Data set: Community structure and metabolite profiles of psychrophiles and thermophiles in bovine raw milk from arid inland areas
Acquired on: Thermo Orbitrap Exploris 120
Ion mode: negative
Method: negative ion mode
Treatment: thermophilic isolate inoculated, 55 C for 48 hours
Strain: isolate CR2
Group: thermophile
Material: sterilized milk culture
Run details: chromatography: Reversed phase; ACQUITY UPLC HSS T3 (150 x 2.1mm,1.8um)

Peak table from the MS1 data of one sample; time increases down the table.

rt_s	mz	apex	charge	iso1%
378	847.6472	8.6e4	-	-
378	325.2391	7.8e4	-	-
378	426.2194	5.0e4	-	-
378	406.2224	2.2e5	-	-
378	580.2360	9.9e4	-	-
378	666.4007	9.8e4	-	-
378	294.0101	8.5e4	-	-
378	421.1665	6.7e4	-	-
378	726.6280	4.8e4	-	-
378	849.6500	4.6e4	-	-
378	845.1070	3.0e5	1	41
378	541.3352	6.3e4	-	-
378	868.6455	6.0e4	-	-
378	674.4838	5.8e4	-	-
378	471.1208	1.3e5	-	-
378	285.2441	9.8e4	-	-
378	692.1376	6.6e4	-	-
378	832.1629	5.7e4	-	-
378	855.6620	4.9e4	-	-
378	812.4204	4.3e4	-	-
379	699.3826	1.9e5	1	34
379	437.2685	1.1e5	-	-
379	939.7244	7.3e4	-	-
379	805.6246	7.1e4	-	-
379	272.2317	4.9e4	-	-
379	649.1433	9.6e4	-	-
379	623.4544	7.5e4	-	-
379	632.1718	6.7e4	-	-
379	445.2446	5.8e4	-	-
379	461.3279	1.4e5	-	-
379	489.2585	1.1e5	-	-
379	270.2525	7.4e4	-	-
379	299.2599	5.7e4	-	-
379	657.1217	4.8e4	-	-
379	767.5458	4.8e4	-	-
379	607.2666	4.7e4	-	-
380	742.1495	2.3e5	-	-
380	947.4690	1.6e5	1	63
380	830.9554	1.6e5	-	-
380	938.2236	1.6e5	-	-
380	884.4704	1.1e5	-	-
380	743.1638	7.5e4	-	-
380	825.0854	7.2e4	-	-
380	621.4383	7.0e4	-	-
380	299.0269	6.8e4	-	-
380	283.2284	6.5e4	-	-
380	607.3440	6.4e4	-	-
380	929.6077	6.3e4	-	-
380	896.1766	6.2e4	-	-
380	702.5111	5.9e4	-	-
380	699.4986	5.8e4	-	-
380	661.1834	4.9e4	-	-
380	431.3385	2.5e5	-	-
380	741.0582	1.8e5	-	-
380	886.4659	1.8e5	1	59
380	102.2737	1.6e5	-	-
380	715.1309	1.3e5	-	-
380	317.2130	9.6e4	-	-
380	832.9532	9.5e4	-	-
380	846.6799	9.2e4	-	-
380	650.0914	9.2e4	-	-
380	923.2043	8.7e4	-	-
380	102.3852	8.4e4	-	-
380	689.8119	6.6e4	-	-
380	381.3381	6.3e4	-	-
380	637.1448	5.2e4	-	-
380	365.2374	1.6e5	-	-
380	812.9890	1.3e5	1	56
380	885.4754	1.0e5	-	-
380	797.0896	1.0e5	-	-
380	293.1191	7.6e4	-	-
380	807.1763	7.4e4	-	-
380	641.3785	6.9e4	-	-
380	758.0488	5.5e4	-	-
380	439.4165	4.9e4	-	-
380	323.1542	4.3e4	-	-
380	909.1207	2.1e5	1	51
380	874.6700	7.6e4	-	-
380	829.1588	7.5e4	-	-
380	848.6508	6.0e4	-	-
380	525.1191	4.9e4	-	-
381	867.4588	1.4e5	-	-
381	373.0460	1.3e5	-	-
381	381.2652	1.2e5	-	-
381	526.3049	9.8e4	-	-
381	121.0298	6.3e4	-	-
381	423.2007	5.5e4	-	-
381	665.1036	5.4e4	-	-
381	349.2403	9.5e4	-	-
381	303.2335	5.0e4	-	-
381	537.3466	4.9e4	-	-
381	717.1615	4.9e4	-	-
381	485.2764	1.7e5	-	-
381	503.1002	1.0e5	-	-
381	718.4323	8.8e4	-	-
381	334.1458	5.7e4	-	-
381	729.6460	4.7e4	-	-
382	782.5212	7.8e4	-	-
382	470.9972	6.7e4	-	-
382	421.1664	6.4e4	-	-
